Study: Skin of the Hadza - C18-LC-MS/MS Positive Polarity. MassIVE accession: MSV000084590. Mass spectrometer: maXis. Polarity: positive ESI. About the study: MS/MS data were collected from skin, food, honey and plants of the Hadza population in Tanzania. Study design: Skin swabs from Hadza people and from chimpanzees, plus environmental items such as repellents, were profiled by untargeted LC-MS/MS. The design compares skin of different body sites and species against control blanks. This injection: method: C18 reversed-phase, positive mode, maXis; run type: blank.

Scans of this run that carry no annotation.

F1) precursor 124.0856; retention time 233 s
124.0858   1000
88.0261   279
91.0265   279
89.0119   189
82.0284   149

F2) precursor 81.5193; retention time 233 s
79.0153   1000
79.1019   286

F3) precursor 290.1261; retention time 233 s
161.0594   1000
249.0983   479
267.1090   350
258.0807   300
208.1623   269
251.0690   253
255.7512   253
185.0831   226
243.0953   226
167.0749   214
229.0848   210
266.0672   210
137.0075   206
171.1032   206
227.0812   206
229.1833   206
285.0432   198
161.0327   179
231.0592   175
198.0952   167
199.0253   167
230.0841   167

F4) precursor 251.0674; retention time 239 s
189.0543   1000
116.0034   803
174.0812   763
168.0048   750
230.0847   711
193.0798   698
94.0659   684
194.0036   684
235.0724   605
97.9876   579
198.7931   579
139.0421   566
200.0903   566
211.9549   539
203.0740   500
188.1032   487
208.9495   487
163.1467   474
203.0995   421
113.9590   342
196.0415   316
232.0794   289

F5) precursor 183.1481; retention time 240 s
159.9689   1000
156.1363   968
161.0305   634
131.0226   532
141.9540   521
161.9704   403
152.0391   398
170.0415   382
140.0216   360
109.0009   339
116.9712   339
160.0682   339
125.0336   333
125.0789   323
142.0024   323
173.0441   323
160.0480   317
150.0258   306
172.0880   290
97.9669   285
158.9859   280
162.0539   280

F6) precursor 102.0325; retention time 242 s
88.0225   1000
79.0166   571
97.0287   484
100.0311   353
80.0206   301
91.0273   229
89.0083   197
85.0853   178
89.0383   150
84.9600   142
90.9072   46

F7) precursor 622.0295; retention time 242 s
622.0287   1000
267.0444   556
283.0198   519
292.9184   496
304.0539   496
356.0813   496
467.9773   481
499.1678   474
501.9969   451
269.9362   436
601.3332   436
350.2267   428
331.9521   421
399.9760   421
313.2026   414
337.1004   414
358.2193   414
204.9822   406
353.9498   406
221.1261   398
469.4666   391
518.0890   391

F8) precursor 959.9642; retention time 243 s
959.9689   1000
571.5814   349
408.9611   307
588.9371   296
836.6055   291
753.6772   275
221.0791   265
842.8508   265
678.5469   259
549.8928   254
909.3429   249
878.0333   243
431.1671   233
456.1231   233
663.2474   233
713.9500   233
460.0763   228
593.2342   222
839.0974   222
855.4460   222
539.0788   217
683.0965   217

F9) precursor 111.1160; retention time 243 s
97.0268   1000
111.1154   783
99.0119   747
79.0173   471
87.0034   370
88.0227   348
96.0060   312
96.9963   239

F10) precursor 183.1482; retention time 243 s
141.9575   1000
113.9658   755
122.0133   657
129.9997   637
143.9591   618
94.9977   598
97.9699   598
178.2135   598
113.0017   588
162.0768   588
149.0656   559
125.9848   549
131.0141   539
154.0266   539
161.0357   539
160.9827   529
108.9989   510
170.0443   510
127.1165   500
151.0627   500
144.0000   480
156.1370   480

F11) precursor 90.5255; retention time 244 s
88.0234   1000
79.0167   520
80.0172   142
87.0016   80
88.0768   29

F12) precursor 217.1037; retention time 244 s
217.1062   1000
175.1165   279
114.0546   275
181.9863   271
185.0703   233
197.1317   209
135.1156   202
179.0001   190
206.0543   178
85.1038   171
188.0002   171
176.0728   167
173.9555   159
195.0103   155
141.0872   143
196.1280   143
131.0173   136
124.9893   112
191.8415   74
199.1719   58
126.0295   19

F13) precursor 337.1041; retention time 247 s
337.1044   1000
169.0633   326
151.0800   317
222.0827   309
145.0731   304
287.9791   296
281.7978   287
255.1518   265
109.1049   252
335.1818   248
335.2469   248
327.0210   235
215.9802   230
232.8073   230
186.1268   226
312.0772   226
331.2266   226
168.0231   213
209.0419   213
304.0409   200
257.0800   196
321.2509   196

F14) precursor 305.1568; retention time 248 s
305.1609   1000
156.9522   379
200.1086   346
151.0336   330
181.0490   297
253.0854   297
199.1777   291
246.9271   286
282.0649   275
195.0161   269
192.1392   264
221.9998   247
223.1269   242
258.8859   242
280.8708   231
100.9561   214
280.9474   192
238.0715   187
219.1739   176
303.0537   176
131.9681   170
213.0914   170

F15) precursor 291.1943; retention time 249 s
161.0615   1000
249.1028   554
233.0712   316
163.0657   277
185.0839   277
175.1060   268
229.0840   264
266.0961   260
162.0644   251
273.1212   251
267.1154   247
234.0953   242
187.1181   234
228.7781   234
165.0852   229
274.0256   216
179.0735   208
250.1051   208
266.9335   195
257.0894   186
116.0100   182
291.1931   182

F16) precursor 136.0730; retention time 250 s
136.0733   1000
124.5429   170
124.0331   148
133.1973   65

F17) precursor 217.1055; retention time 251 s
217.1074   1000
186.0482   259
97.0630   255
194.0151   251
137.0547   247
86.0069   229
184.0495   225
88.9552   214
141.0779   206
199.0179   195
162.0847   180
147.0482   169
197.0817   169
103.0767   150
145.0851   150
212.9348   150
192.9946   146
117.0532   139
198.1157   131
139.1177   112
157.0269   112

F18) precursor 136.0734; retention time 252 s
136.0744   1000
111.0786   354
126.0142   343
119.0581   309
133.0624   309
132.0712   91
86.0863   29

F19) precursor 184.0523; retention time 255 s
173.0433   1000
141.9602   888
131.0153   836
173.0628   681
152.9604   629
161.0334   621
165.9800   569
122.0132   552
140.0221   552
182.0486   552
122.0373   543
159.9704   535
162.0367   535
124.0755   526
125.1118   526
142.9664   491
162.0823   491
162.0086   474
97.9652   448
161.9052   448
117.9779   422
116.9672   414

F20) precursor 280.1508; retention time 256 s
225.1006   1000
131.0176   639
216.0899   555
207.0862   529
263.0792   521
149.0271   504
230.0854   504
262.0933   504
257.0930   487
152.0400   471
220.1848   462
207.1520   445
223.0796   445
234.9603   445
169.0454   437
198.0627   428
259.0732   428
226.0918   403
257.0420   403
201.1159   395
162.9745   378
251.0780   378

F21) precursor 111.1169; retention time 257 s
88.0236   1000
98.0075   647
100.0095   539
111.1161   510
97.0297   441
98.9624   373
106.0326   353

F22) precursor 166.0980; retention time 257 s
166.0958   1000
124.0866   771
84.9600   763
143.9966   729
126.9711   576
131.0516   576
102.9718   559
139.9796   500
125.9838   441
143.0495   441
137.9897   398
149.0780   381
134.1077   365
91.0175   339
125.0873   339
142.9758   339
124.9672   271
140.0290   229
143.9736   229
127.0248   127

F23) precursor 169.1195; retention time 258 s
169.1220   1000
126.9466   550
126.9847   495
84.9665   477
125.0585   468
148.0531   404
151.0362   385
110.9738   367
144.9943   303
162.0039   239
147.9418   101

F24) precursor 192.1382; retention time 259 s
192.1363   1000
119.0482   560
167.9775   351
100.0749   130
121.9736   108
172.0882   106
126.9552   95
98.9563   92
174.0603   92
130.0836   90
87.0424   88
150.9650   85
163.0832   81
190.0337   76
91.0533   70
120.0511   70
140.9785   67
120.1492   63
116.9669   61
123.0585   59
169.9872   56
125.0226   54

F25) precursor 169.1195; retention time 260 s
169.1203   1000
142.0002   541
132.9702   377
139.0518   370
147.9849   370
117.9646   363
149.9505   274
165.0416   247
99.8801   34
104.9521   34

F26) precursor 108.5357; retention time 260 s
98.0132   1000
86.9997   920
96.0080   857
88.0226   746
104.8748   698
99.9417   428
82.9442   79

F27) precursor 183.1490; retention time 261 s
159.9649   1000
122.0154   543
141.9588   516
131.0196   466
162.0596   329
119.0484   311
141.0754   311
143.0232   311
160.9727   288
113.9601   274
144.9892   274
157.1439   274
153.0806   269
173.0484   269
141.0305   260
105.0317   247
156.1337   210
113.0060   205
141.9173   205
143.9974   201
140.0218   196
143.9544   192

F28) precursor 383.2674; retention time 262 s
192.1379   1000
193.1412   159
119.0474   145

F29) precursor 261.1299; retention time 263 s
261.1291   1000
192.1349   360
192.1690   233
171.0280   221
248.1776   208
121.0293   202
143.0657   186
155.0743   186
242.0705   183
221.0463   180
128.9408   177
163.0094   167
185.0942   161
180.0239   158
139.0373   155
206.9738   155
229.1234   151
250.2586   148
180.8799   145
162.0083   142
240.0363   142
197.0866   136

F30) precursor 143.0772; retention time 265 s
143.0788   1000
100.0422   974
141.0728   960
131.9747   934
129.0634   908
84.9598   869
132.0706   790
125.0981   750
115.9649   737
141.0445   684
137.0032   631
134.0107   540
125.9892   500
131.1150   421
100.9499   368
131.8674   316

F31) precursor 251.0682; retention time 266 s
212.0117   1000
147.0503   894
234.1192   745
209.0845   702
211.0133   681
204.0781   575
229.1146   575
136.0716   553
169.0914   542
105.0345   532
113.1369   521
139.0350   521
111.1138   511
149.0679   511
247.0297   479
233.1254   436
230.0605   426
169.9275   404
205.1243   394
217.1120   383
176.0620   372
233.0496   309

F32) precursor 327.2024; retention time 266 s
214.1197   1000
223.0016   909
193.0604   655
179.1089   627
185.1160   563
225.0341   555
266.0794   518
302.1227   518
234.8498   491
311.0448   491
306.1343   473
111.1179   464
232.1308   464
198.9332   436
173.0149   427
133.0860   391
233.1285   391
136.0728   382
303.1811   382
229.0842   373
165.1360   364
285.2755   354

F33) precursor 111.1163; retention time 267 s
97.0288   1000
111.1159   960
105.0157   454
99.0144   421
87.0019   368
109.0326   79

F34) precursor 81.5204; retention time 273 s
79.0180   1000
79.6745   173
79.9623   158

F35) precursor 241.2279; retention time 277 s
241.2292   1000
172.0954   539
135.0904   450
223.1728   385
199.0320   367
85.1021   361
157.9402   355
129.0542   337
147.9732   314
96.0394   308
86.1065   296
218.9563   243
200.9805   231
226.0798   219
225.0765   195
153.0833   172
223.0647   172

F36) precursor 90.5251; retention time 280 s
88.0216   1000
79.0172   780
78.9271   271
79.1091   201

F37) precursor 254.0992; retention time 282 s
254.0973   1000
172.0955   962
239.1452   317
87.0463   267
237.1124   250
124.0371   246
207.0021   242
194.0779   238
83.0218   233
173.0927   221
232.0182   221
237.1339   213
214.1149   204
133.0845   200
219.2053   200
173.0592   183
175.0948   179
229.9997   179
232.1303   175
119.0486   171
205.0359   154
248.2399   142

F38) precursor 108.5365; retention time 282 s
87.0013   1000
105.0354   864
100.1025   424
100.9697   390

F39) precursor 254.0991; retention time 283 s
172.0948   1000
214.1190   435
239.1454   372
254.0998   335
88.0466   297
211.9803   264
213.0963   264
113.1303   243
182.0876   239
87.0477   234
161.0680   226
233.1370   226
212.0100   218
235.1480   218
194.0917   213
201.0668   201
179.0260   193
139.1099   188
232.0273   188
134.9626   184
173.0969   184
207.0908   180

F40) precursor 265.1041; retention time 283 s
188.0622   1000
121.0330   973
133.0684   892
185.1345   811
114.0924   770
125.1401   770
136.0666   743
242.0135   703
201.0358   662
220.1748   648
153.0013   635
105.0333   581
206.1334   581
248.0676   581
222.0906   487
163.0040   446
263.2035   419
155.8773   297
221.9010   203

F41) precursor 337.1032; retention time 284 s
337.1058   1000
240.0359   345
333.0803   315
151.0402   279
223.1734   279
303.0489   254
206.0250   249
290.1208   228
309.0836   228
319.2144   228
320.0497   223
179.0260   213
321.3136   213
94.0753   208
112.0333   208
237.9888   203
291.1342   198
226.0936   193
165.1867   188
212.9918   188
254.0973   188
284.2448   188

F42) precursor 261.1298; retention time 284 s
261.1305   1000
139.0379   440
201.1260   207
210.9078   207
144.9886   196
126.9817   179
221.1109   168
113.0584   160
239.1711   160
218.0793   154
98.9798   146
148.0739   146
230.1685   129
193.1511   126
198.0532   123
179.9956   120
139.0577   118
175.1132   118
188.9302   118
121.0233   115
143.9897   104
177.0840   104

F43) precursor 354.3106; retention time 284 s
172.0981   1000
292.2547   837
354.3083   827
237.1032   806
198.0812   755
320.2546   755
231.0804   684
266.0334   663
285.0417   653
303.0540   582
310.8617   571
332.0397   561
177.0867   551
210.2298   551
315.2942   551
241.0782   541
330.0393   541
280.1469   531
201.0133   521
331.0516   521
308.1370   500
245.0612   490

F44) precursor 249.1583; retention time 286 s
136.0724   1000
218.0902   612
225.0992   582
216.0989   558
217.0462   550
121.0255   527
232.0796   481
161.0342   457
145.1026   426
247.1128   426
228.0942   419
171.0112   395
249.1563   395
90.9800   380
152.0256   372
203.0358   364
140.0062   357
190.0460   357
238.7616   349
227.0984   326
138.0814   302
154.0893   302

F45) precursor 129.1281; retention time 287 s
116.0343   1000
79.0160   983
119.0520   842
111.1191   772
112.0744   772

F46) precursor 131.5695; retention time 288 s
113.9628   1000
97.9920   680
114.1018   629
116.0040   598
115.0893   474
91.9667   443
98.9964   227
111.0138   134
102.8995   52
104.0563   52
126.0702   52

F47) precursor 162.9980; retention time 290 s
152.0790   1000
139.9803   757
138.0202   407
157.0272   390
133.0624   367
97.9958   350
91.0347   333
117.9888   328
129.0633   328
138.0670   328
113.9639   316
131.0154   311
108.0651   294
140.9823   277
144.9967   243
154.9810   237
121.9700   232
143.9954   232
160.1494   203
99.8586   181
141.8467   136
153.1942   28

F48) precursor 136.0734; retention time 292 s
136.0729   1000
124.0531   208
124.0796   161

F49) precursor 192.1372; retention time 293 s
192.1367   1000
119.0485   585
83.0715   215
167.9756   212
84.0831   168
120.0475   133
82.0686   93
168.9773   91
100.0746   86
138.1249   86
165.0411   80
117.0376   78
138.9435   77
110.0994   76
82.9204   74
168.0971   73
84.0977   72
83.0870   70
160.0678   70
97.9978   69
133.9713   60
91.0531   45

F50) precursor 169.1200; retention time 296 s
169.1210   1000
143.9957   582
148.0849   551
140.0437   531
88.9564   490
123.0923   408
121.0778   316
146.0235   265
151.0635   224
135.1440   51
150.8974   51

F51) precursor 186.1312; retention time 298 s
143.9979   1000
176.0711   602
86.9704   469
181.9522   461
163.9408   445
184.1214   445
98.9865   430
115.0936   430
162.0092   414
145.0496   398
152.0326   398
158.0081   359
84.9557   352
144.9586   312
127.0678   297
141.0878   281
134.0091   258
170.1047   258
119.0452   203
119.8557   203
120.1345   117
129.1290   117

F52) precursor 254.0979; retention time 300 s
172.0962   1000
254.0981   533
124.9756   255
131.0761   255
239.1467   216
194.9848   212
87.0440   196
241.0722   192
171.9391   184
232.7852   173
214.1215   153
173.0934   145
153.0900   141
194.0807   102
217.0706   59

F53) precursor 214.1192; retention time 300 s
214.1187   1000
130.0878   706
121.0331   598
171.0825   536
193.0048   536
125.9778   482
169.1196   482
126.0113   455
162.0056   438
201.0895   339
143.9921   295
97.9874   268
136.9285   232

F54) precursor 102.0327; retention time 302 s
88.0229   1000
97.0275   842
79.0180   366
83.9372   130
98.0294   119
84.9618   117
100.0307   99
91.9525   73
89.0681   22

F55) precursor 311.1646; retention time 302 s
83.0280   1000
111.1183   919
139.0770   878
96.9234   838
205.0855   757
267.1237   757
253.1883   744
85.1034   716
97.1016   716
163.1232   703
162.0964   689
82.0211   649
119.0854   649
269.0737   649
117.9922   622
230.8806   608
238.1112   608
289.9240   608
303.0566   608
161.1039   595
196.9967   595
286.0373   595

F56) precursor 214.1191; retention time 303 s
214.1203   1000
125.9869   529
208.9637   326
143.9994   285
132.0911   273
84.9570   267
132.9677   256
150.9403   227
194.0532   227
167.0602   198
149.9746   192
167.0088   186
176.9627   157

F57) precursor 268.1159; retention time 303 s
268.1137   1000
248.1025   788
109.1026   763
195.0793   737
180.9227   700
203.0908   700
224.0389   688
186.1100   663
266.0630   663
215.9650   650
87.0422   637
229.0843   637
153.2008   588
154.0535   575
229.0632   512
154.0932   500
187.0387   488
187.1013   462
265.8036   462
98.9562   450
172.0905   450
250.1454   438

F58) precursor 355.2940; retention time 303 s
255.9997   1000
321.0614   921
221.9991   753
203.0949   731
119.0835   719
317.0199   663
332.9974   663
292.2620   618
322.0630   618
303.0569   595
304.0608   584
242.0736   573
241.1033   562
267.0404   528
275.7654   528
302.2519   528
193.1348   494
240.0948   494
230.1056   483
285.0370   483
324.0713   483
95.0576   472

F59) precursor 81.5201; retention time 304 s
79.0179   1000
77.7188   310

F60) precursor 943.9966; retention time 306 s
943.9923   1000
463.1627   234
107.9672   223
183.0884   220
913.4107   220
433.7988   216
702.1876   209
603.1813   201
791.8464   201
132.9869   198
748.8308   198
687.2892   190
673.8351   187
229.0948   176
429.0498   176
762.6698   176
608.8293   172
707.2438   172
267.1652   168
736.3049   168
752.0388   165
526.9088   161

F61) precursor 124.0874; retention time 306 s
124.0906   1000
83.0225   219
105.0342   70

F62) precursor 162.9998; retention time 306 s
113.9659   1000
143.0286   720
143.0619   645
148.0558   617
131.9777   589
84.9593   533
152.1038   523
139.9829   439
141.0736   411
128.9619   393
135.0838   280
141.8303   103

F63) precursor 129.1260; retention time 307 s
118.0062   1000
111.1196   626
102.0180   507
107.9991   147
